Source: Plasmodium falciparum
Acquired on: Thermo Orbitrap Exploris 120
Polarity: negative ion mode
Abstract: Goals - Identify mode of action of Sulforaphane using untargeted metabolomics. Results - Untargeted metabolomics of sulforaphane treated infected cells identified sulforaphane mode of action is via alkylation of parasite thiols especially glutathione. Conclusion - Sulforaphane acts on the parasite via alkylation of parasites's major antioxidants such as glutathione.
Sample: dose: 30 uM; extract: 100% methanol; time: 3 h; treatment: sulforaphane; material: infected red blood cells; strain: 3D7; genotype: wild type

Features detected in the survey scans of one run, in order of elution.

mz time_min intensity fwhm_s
191.986 11.56 1.7e5 14
274.105 11.56 1.6e5 19
198.077 11.56 1.5e5 23
273.029 11.56 1.2e5 9
209.013 11.56 1.0e5 12
583.059 11.56 9.4e4 8
812.541 11.56 8.0e4 10
382.984 11.56 7.2e4 12
421.006 11.56 7.0e4 8
716.524 11.56 6.9e4 25
419.116 11.57 4.7e5 14
339.015 11.57 3.0e5 9
132.028 11.57 3.0e5 10
114.020 11.57 2.0e5 19
416.058 11.57 1.9e5 9
247.039 11.57 1.8e5 9
442.069 11.57 1.8e5 7
337.000 11.57 1.6e5 9
343.118 11.57 1.4e5 14
585.074 11.57 1.2e5 10
591.343 11.57 9.7e4 11
112.999 11.57 9.7e4 17
345.008 11.57 9.6e4 11
132.036 11.57 9.5e4 5
382.011 11.57 8.7e4 5
234.062 11.57 8.3e4 7
265.068 11.57 8.3e4 8
205.035 11.57 6.8e4 10
483.185 11.59 5.3e5 14
214.036 11.59 2.8e5 8
477.075 11.59 1.6e5 13
159.030 11.59 1.3e5 28
133.027 11.59 1.2e5 14
299.259 11.59 1.2e5 42
955.689 11.59 1.1e5 25
518.272 11.59 9.8e4 14
464.051 11.59 7.4e4 7
309.019 11.59 7.4e4 6
810.535 11.60 5.5e5 13
189.989 11.60 5.1e5 14
191.020 11.60 3.9e5 22
75.009 11.60 3.7e5 43
309.032 11.60 1.6e5 12
185.082 11.60 1.5e5 50
287.038 11.60 1.5e5 9
255.072 11.60 1.3e5 13
199.098 11.60 1.0e5 28
596.118 11.60 8.4e4 7
537.287 11.60 7.4e4 16
344.979 11.60 6.6e4 16
729.521 11.62 6.2e5 12
743.537 11.62 4.3e5 11
113.024 11.62 2.0e5 49
757.553 11.62 1.8e5 11
414.042 11.62 1.3e5 8
184.061 11.62 1.3e5 29
257.240 11.62 1.2e5 57
331.014 11.62 1.2e5 11
480.078 11.62 9.9e4 9
321.130 11.62 8.5e4 13
328.059 11.62 8.3e4 20
177.845 11.63 2.5e5 5
196.811 11.63 2.5e5 4
197.802 11.63 1.3e5 6
301.217 11.63 1.1e5 78
111.009 11.63 7.6e4 14
299.202 11.63 7.3e4 54
535.290 11.65 2.6e5 7
295.228 11.65 2.4e5 77
168.991 11.65 2.2e5 13
280.236 11.65 1.6e5 62
202.036 11.65 1.6e5 8
211.971 11.65 1.5e5 7
502.059 11.65 1.2e5 9
309.171 11.65 1.1e5 46
285.271 11.65 1.0e5 60
404.998 11.65 7.8e4 5
100.040 11.65 6.6e4 16
209.070 11.67 2.5e5 15
91.030 11.67 1.0e5 13
112.052 11.67 7.0e4 43
258.038 11.68 1.3e5 13
189.005 11.68 1.0e5 9
287.042 11.68 8.4e4 6
257.819 11.70 2.6e5 6
587.231 11.70 2.3e5 5
286.066 11.70 2.0e5 7
384.102 11.70 1.4e5 7
154.012 11.70 1.2e5 8
259.816 11.70 1.1e5 6
93.034 11.70 9.5e4 32
283.228 11.70 7.4e4 62
589.228 11.70 7.0e4 6
116.929 11.71 4.9e5 4
255.822 11.71 3.1e5 7
214.049 11.71 2.4e5 13
418.132 11.71 9.1e4 8
357.141 11.71 6.8e4 18
194.005 11.71 6.7e4 5
308.047 11.71 6.7e4 6
185.093 11.73 1.7e5 15
153.028 11.73 1.7e5 6
285.082 11.73 1.6e5 5
516.169 11.73 8.8e4 9
307.115 11.74 2.7e5 14
113.036 11.74 2.2e5 11
311.110 11.74 1.4e5 6
229.075 11.74 1.1e5 11
632.173 11.74 1.1e5 38
295.031 11.74 9.6e4 8
166.054 11.76 6.6e5 36
76.970 11.76 2.6e5 31
251.065 11.76 2.1e5 9
583.383 11.76 1.8e5 8
334.126 11.76 1.4e5 16
193.021 11.76 9.2e4 6
674.264 11.76 9.0e4 12
230.080 11.76 8.9e4 14
369.022 11.76 8.0e4 9
294.047 11.77 2.8e5 6
211.034 11.77 1.5e5 10
316.029 11.77 9.7e4 8
124.007 11.77 9.5e4 15
809.550 11.77 6.7e4 7
391.285 11.77 6.6e4 46
681.420 11.79 4.0e5 8
392.084 11.79 1.6e5 9
907.588 11.79 1.3e5 10
290.099 11.79 1.0e5 12
547.317 11.79 1.0e5 22
91.030 11.79 9.0e4 18
93.001 11.79 7.8e4 75
203.067 11.80 5.7e5 11
297.047 11.80 1.5e5 56
457.048 11.80 1.0e5 5
617.356 11.80 9.9e4 19
374.035 11.80 8.9e4 9
449.080 11.80 7.1e4 15
533.103 11.80 6.8e4 6
171.041 11.82 6.1e5 12
576.344 11.82 4.7e5 13
231.087 11.82 1.4e5 16
114.056 11.82 8.8e4 43
229.077 11.82 6.7e4 12
73.029 11.83 3.1e5 23
189.052 11.83 2.7e5 12
409.087 11.83 2.5e5 13
599.366 11.83 2.1e5 10
330.071 11.83 1.9e5 9
548.312 11.83 1.6e5 10
352.053 11.83 1.3e5 10
340.997 11.83 7.4e4 9
493.072 11.83 7.1e4 7
351.100 11.85 1.7e5 10
217.989 11.85 1.6e5 11
93.020 11.85 7.7e4 9
270.216 11.85 7.4e4 55
444.032 11.86 4.5e5 9
116.928 11.86 4.3e5 4
569.265 11.86 3.8e5 5
195.906 11.86 1.0e5 16
626.065 11.86 6.7e4 8
129.019 11.88 5.1e5 13
592.348 11.88 4.0e5 11
260.089 11.88 2.1e5 13
744.539 11.88 1.8e5 19
463.064 11.88 1.8e5 10
199.170 11.88 1.7e5 82
585.051 11.88 1.3e5 8
748.053 11.88 9.7e4 8
103.040 11.88 8.1e4 37
233.078 11.89 5.7e5 15
229.012 11.89 4.7e5 13
466.014 11.89 3.6e5 10
818.516 11.89 2.4e5 11
607.033 11.89 1.6e5 9
323.048 11.89 1.3e5 12
263.942 11.89 9.7e4 13
283.256 11.89 8.6e4 15
272.883 11.89 6.9e4 17
507.027 11.89 6.6e4 6
324.995 11.91 1.9e5 10
178.815 11.91 1.6e5 24
629.015 11.91 1.2e5 10
176.817 11.91 1.2e5 24
485.046 11.91 1.1e5 10
509.978 11.91 1.1e5 8
267.233 11.91 9.3e4 66
295.966 11.91 8.8e4 9
223.994 11.91 7.4e4 18
241.960 11.91 6.6e4 14
487.996 11.92 1.8e5 9
281.953 11.92 1.4e5 15
802.512 11.92 1.3e5 15
650.997 11.92 7.7e4 6
358.125 11.92 7.6e4 16
199.145 11.92 7.3e4 52
161.994 11.94 3.4e5 15
346.977 11.94 2.8e5 11
386.969 11.94 1.7e5 9
237.091 11.94 1.4e5 10
180.004 11.94 1.0e5 15
480.059 11.94 8.7e4 8
458.077 11.94 8.1e4 8
201.986 11.95 3.8e5 14
103.004 11.95 3.0e5 25
516.331 11.95 2.8e5 17
116.928 11.95 2.6e5 9
158.025 11.95 1.7e5 11
174.088 11.95 1.1e5 9
452.941 11.95 1.0e5 8
169.098 11.95 9.6e4 23
502.040 11.95 9.4e4 7
408.108 11.95 8.6e4 17
96.977 11.95 8.0e4 44
531.960 11.95 7.9e4 7
154.062 11.97 3.6e5 21
339.040 11.97 2.8e5 10
307.085 11.97 1.4e5 13
344.026 11.97 1.3e5 11
399.250 11.97 9.7e4 19
282.157 11.97 9.4e4 17
366.008 11.97 6.9e4 8
267.958 11.98 5.6e5 8
307.951 11.98 3.0e5 7
172.958 11.98 1.9e5 10
134.047 11.98 1.6e5 10
361.021 11.98 1.0e5 8
592.321 11.98 8.6e4 9
492.934 11.98 8.0e4 7
745.513 11.98 7.6e4 12
558.906 11.98 7.2e4 5
228.932 12.00 3.8e5 6
166.984 12.00 2.0e5 29
188.939 12.00 1.7e5 7
308.061 12.00 1.5e5 8
334.896 12.00 1.4e5 5
373.922 12.00 1.2e5 6
413.915 12.00 1.2e5 5
162.960 12.00 1.0e5 7
392.043 12.00 9.4e4 6
400.868 12.00 8.0e4 4
409.099 12.00 7.6e4 8
479.887 12.00 7.2e4 5
341.109 12.00 7.2e4 7
139.984 12.00 7.1e4 6
74.025 12.02 5.8e5 12
556.372 12.02 4.0e5 5
782.540 12.02 1.5e5 5
294.904 12.02 1.2e5 4
206.950 12.02 7.8e4 6
278.000 12.02 6.9e4 5
166.957 12.02 6.6e4 10
500.236 12.03 3.9e5 12
303.935 12.03 2.1e5 5
343.927 12.03 1.1e5 5
231.060 12.03 9.4e4 5
370.872 12.03 7.8e4 4
304.901 12.03 7.5e4 4
387.117 12.05 4.9e5 14
246.073 12.05 4.1e5 5
142.917 12.05 2.6e5 15
140.919 12.05 2.2e5 17
264.908 12.05 2.1e5 5
259.971 12.05 2.1e5 5
305.087 12.05 1.4e5 16
379.929 12.05 1.3e5 5
228.062 12.05 1.2e5 7
467.158 12.05 1.0e5 3
521.870 12.05 1.0e5 4
340.877 12.05 9.2e4 5
401.911 12.05 8.6e4 4
198.936 12.05 6.7e4 6
191.020 12.06 3.2e5 15
549.306 12.06 2.5e5 13
112.040 12.06 1.7e5 14
357.948 12.06 1.1e5 8
499.888 12.06 1.0e5 5
477.907 12.06 9.8e4 5
619.847 12.06 9.2e4 4
597.866 12.06 7.5e4 4
167.851 12.08 1.6e5 19
222.765 12.08 1.5e5 11
237.989 12.08 1.4e5 7
224.763 12.08 1.3e5 10
575.884 12.08 8.0e4 5
176.896 12.08 7.1e4 4
220.767 12.08 7.0e4 12
415.035 12.08 7.0e4 5
190.018 12.08 6.7e4 22
356.999 12.09 3.2e5 9
169.849 12.09 2.2e5 21
469.196 12.09 8.2e4 11
171.848 12.09 7.5e4 21
673.860 12.09 7.4e4 4
209.012 12.09 7.2e4 6
389.177 12.11 4.6e5 10
265.148 12.11 7.7e4 12
92.022 12.11 7.0e4 35
662.989 12.11 6.9e4 9
403.192 12.12 2.3e5 8
642.791 12.12 1.2e5 6
811.738 12.12 1.1e5 7
762.750 12.12 1.0e5 7
604.794 12.12 9.9e4 7
691.779 12.12 8.4e4 6
702.770 12.12 7.3e4 9
893.699 12.12 7.3e4 9
654.764 12.12 7.2e4 7
510.859 12.14 4.9e5 7
512.823 12.14 1.6e5 5
957.723 12.14 1.5e5 7
619.827 12.14 1.4e5 5
631.800 12.14 1.1e5 4
294.928 12.14 9.7e4 7
534.805 12.14 9.2e4 7
414.886 12.14 7.7e4 7
390.900 12.15 4.6e5 5
174.947 12.15 4.5e5 14
728.795 12.15 4.3e5 7
679.807 12.15 3.9e5 6
848.754 12.15 3.5e5 8
196.951 12.15 2.4e5 8
810.757 12.15 2.4e5 9
788.775 12.15 2.3e5 6
930.716 12.15 2.0e5 7
608.836 12.15 1.9e5 7
334.880 12.15 1.9e5 6
946.732 12.15 1.8e5 6
777.784 12.15 1.6e5 5
668.816 12.15 1.6e5 5
178.940 12.15 1.4e5 7
236.903 12.15 1.3e5 9
414.846 12.15 1.3e5 6
1006.710 12.15 1.1e5 5
775.475 12.15 1.1e5 14
886.752 12.15 1.1e5 5
717.805 12.15 1.0e5 5
488.877 12.15 9.8e4 5
800.748 12.15 8.6e4 5
924.750 12.15 8.4e4 5
653.782 12.15 8.1e4 8
593.803 12.15 7.2e4 5
713.761 12.15 7.0e4 6
706.813 12.15 6.8e4 6
724.752 12.15 6.6e4 8
505.989 12.17 5.1e5 14
701.789 12.17 4.5e5 7
592.821 12.17 4.3e5 7
870.736 12.17 4.2e5 9
739.787 12.17 3.5e5 6
254.913 12.17 3.2e5 9
799.766 12.17 3.2e5 7
98.974 12.17 2.8e5 12
158.925 12.17 2.6e5 6
908.733 12.17 1.7e5 7
919.725 12.17 1.7e5 8
826.773 12.17 1.7e5 6
897.742 12.17 1.6e5 5
837.763 12.17 1.6e5 5
822.729 12.17 1.3e5 5
942.688 12.17 1.1e5 7
751.759 12.17 9.4e4 7
565.012 12.17 9.3e4 8
833.720 12.17 8.9e4 7
871.717 12.17 8.8e4 5
740.768 12.17 8.8e4 6
995.719 12.17 8.6e4 6
920.706 12.17 8.6e4 6
882.708 12.17 7.3e4 8
860.726 12.17 6.7e4 6
772.759 12.18 6.7e5 9
641.809 12.18 5.0e5 8
197.895 12.18 4.8e5 4
690.798 12.18 4.3e5 8
663.791 12.18 4.0e5 9
178.884 12.18 3.5e5 4
366.045 12.18 3.4e5 13
968.713 12.18 2.8e5 8
581.830 12.18 2.8e5 8
990.695 12.18 2.6e5 8
821.748 12.18 2.4e5 7
194.900 12.18 2.3e5 5
881.728 12.18 2.0e5 7
979.704 12.18 1.5e5 7
387.010 12.18 1.5e5 7
1028.693 12.18 1.4e5 4
296.895 12.18 1.2e5 10
1017.700 12.18 1.1e5 6
194.941 12.18 8.9e4 8
958.037 12.18 8.8e4 4
1039.683 12.18 8.3e4 6
527.971 12.18 8.2e4 19
773.741 12.18 8.0e4 9
980.684 12.18 7.6e4 7
276.895 12.18 7.5e4 10
96.971 12.20 5.8e5 4
603.812 12.20 4.6e5 9
712.780 12.20 4.5e5 7
614.803 12.20 3.3e5 9
